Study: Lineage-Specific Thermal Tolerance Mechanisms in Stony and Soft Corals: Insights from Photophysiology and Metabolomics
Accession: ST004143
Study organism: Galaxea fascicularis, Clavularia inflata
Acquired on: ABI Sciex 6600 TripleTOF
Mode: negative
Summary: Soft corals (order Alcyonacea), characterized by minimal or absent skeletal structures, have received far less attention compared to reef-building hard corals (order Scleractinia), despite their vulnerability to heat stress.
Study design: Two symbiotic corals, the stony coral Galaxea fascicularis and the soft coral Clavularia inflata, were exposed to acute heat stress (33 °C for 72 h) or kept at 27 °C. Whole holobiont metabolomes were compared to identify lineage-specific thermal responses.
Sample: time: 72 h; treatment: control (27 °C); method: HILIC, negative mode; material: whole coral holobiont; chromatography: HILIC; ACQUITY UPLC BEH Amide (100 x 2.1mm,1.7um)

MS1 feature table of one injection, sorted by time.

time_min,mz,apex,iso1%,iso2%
1.38,187.024,2.7e4,-,-
1.38,1075.583,2.0e4,60,26
1.38,397.185,8.8e3,-,-
1.38,1050.571,8.3e3,-,-
1.38,1073.568,6.3e3,59,-
1.38,796.555,5.9e3,-,-
1.38,151.045,4.0e3,-,-
1.38,202.035,3.7e3,-,-
1.38,197.081,3.7e3,-,-
1.38,915.581,3.6e3,-,-
1.38,939.596,3.2e3,-,-
1.38,376.088,3.0e3,-,-
1.38,369.080,2.4e3,-,-
1.39,272.128,4.3e3,-,-
1.39,421.129,2.9e3,-,-
1.39,790.532,2.3e3,-,-
1.40,383.207,2.2e4,21,-
1.40,185.043,2.1e4,-,-
1.40,404.119,2.0e4,-,-
1.40,279.073,1.2e4,-,-
1.40,230.068,8.7e3,-,-
1.40,322.071,5.8e3,-,-
1.40,223.097,5.5e3,-,-
1.40,137.035,4.0e3,-,-
1.40,161.097,2.6e3,-,-
1.41,736.535,2.9e4,45,12
1.41,866.562,1.1e4,62,-
1.41,774.513,9.3e3,40,-
1.41,311.167,4.6e3,-,-
1.41,857.591,3.9e3,-,-
1.41,929.673,3.3e3,-,-
1.41,1047.553,3.3e3,-,-
1.41,303.064,3.3e3,-,-
1.41,252.085,3.1e3,-,-
1.41,357.203,2.9e3,-,-
1.41,352.219,2.6e3,-,-
1.42,772.513,1.9e4,-,-
1.42,799.531,1.8e4,57,14
1.42,681.348,1.7e4,42,-
1.42,237.112,1.1e4,-,-
1.42,375.216,1.0e4,-,-
1.42,309.205,6.9e3,-,-
1.42,657.346,5.5e3,-,-
1.42,283.154,5.4e3,-,-
1.42,349.086,4.3e3,-,-
1.42,826.535,4.2e3,-,-
1.42,811.533,4.1e3,-,-
1.42,219.102,3.5e3,-,-
1.42,343.083,3.5e3,-,-
1.42,330.178,3.0e3,-,-
1.42,900.564,2.9e3,-,-
1.42,324.066,2.3e3,-,-
1.44,111.020,2.8e4,-,-
1.44,341.086,2.3e4,-,-
1.44,623.342,8.6e3,31,-
1.44,599.299,6.4e3,-,-
1.44,360.106,5.9e3,-,-
1.44,910.615,3.8e3,-,-
1.44,1051.578,3.6e3,-,-
1.44,496.157,3.2e3,-,-
1.44,255.038,3.1e3,-,-
1.44,183.102,2.7e3,-,-
1.44,188.028,2.2e3,-,-
1.45,609.346,2.2e4,30,-
1.45,655.331,1.7e4,34,-
1.45,607.331,1.6e4,38,-
1.45,605.315,1.5e4,33,-
1.45,603.300,1.3e4,34,-
1.45,395.243,9.0e3,-,-
1.45,840.546,8.8e3,56,-
1.45,395.170,8.3e3,-,-
1.45,633.346,7.1e3,-,-
1.45,407.121,6.2e3,-,-
1.45,563.321,5.4e3,-,-
1.45,336.039,5.3e3,-,-
1.45,387.092,4.2e3,-,-
1.45,199.062,4.2e3,-,-
1.45,357.207,3.5e3,-,-
1.45,626.317,3.5e3,-,-
1.45,453.136,2.9e3,-,-
1.45,345.169,2.4e3,-,-
1.46,601.296,4.8e3,-,-
1.46,710.521,4.0e3,-,-
1.46,1018.563,3.8e3,-,-
1.46,497.168,3.2e3,-,-
1.47,269.078,2.0e4,-,-
1.47,437.122,1.1e4,-,-
1.47,252.055,1.0e4,-,-
1.47,99.009,8.4e3,-,-
1.47,995.537,6.1e3,-,-
1.47,389.199,4.8e3,-,-
1.47,349.091,3.8e3,-,-
1.47,342.087,3.4e3,-,-
1.47,708.504,3.2e3,-,-
1.47,919.545,2.7e3,-,-
1.47,222.073,2.7e3,-,-
1.47,389.089,2.6e3,-,-
1.48,254.034,3.0e4,-,-
1.48,271.057,1.0e4,-,-
1.48,366.095,8.6e3,-,-
